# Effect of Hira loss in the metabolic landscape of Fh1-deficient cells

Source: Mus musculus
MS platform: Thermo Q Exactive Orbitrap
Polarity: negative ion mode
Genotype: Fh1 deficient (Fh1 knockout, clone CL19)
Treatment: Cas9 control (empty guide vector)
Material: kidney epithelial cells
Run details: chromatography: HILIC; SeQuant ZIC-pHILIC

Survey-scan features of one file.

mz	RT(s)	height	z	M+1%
250.948	1242	1.2e5	-	-
117.929	1242	9.7e4	-	-
195.906	1243	1.7e5	-	-
124.041	1244	4.4e5	-	-
272.884	1244	9.5e4	-	-
154.960	1246	8.3e4	-	-
125.900	1246	7.6e4	-	-
141.003	1247	7.5e4	-	-
125.900	1250	7.1e4	-	-
93.035	1251	9.6e5	-	-
328.926	1253	1.1e5	-	-
172.993	1253	8.6e4	-	-
140.920	1257	1.9e5	-	-
235.122	1257	1.1e5	-	-
208.935	1257	9.2e4	-	-
80.917	1261	4.8e5	-	-
76.970	1261	2.8e5	-	-
189.132	1262	1.0e5	-	-
78.919	1263	4.8e5	-	-
125.900	1263	1.0e5	-	-
138.020	1264	7.1e5	-	-
142.917	1264	2.0e5	-	-
94.038	1266	9.4e4	-	-
361.261	1267	9.4e4	-	-
78.919	1268	4.1e5	-	-
76.970	1268	2.2e5	-	-
111.000	1268	1.1e5	-	-
125.900	1268	1.0e5	-	-
154.948	1270	6.3e5	-	-
332.860	1274	8.8e4	-	-
235.954	1275	4.5e5	-	-
254.883	1276	3.6e5	-	-
252.885	1276	3.0e5	-	-
330.862	1276	8.5e4	-	-
313.932	1277	2.1e5	-	-
146.966	1277	2.0e5	-	-
125.900	1277	1.3e5	-	-
80.965	1279	2.8e5	-	-
171.848	1284	1.2e5	-	-
78.919	1286	3.6e5	-	-
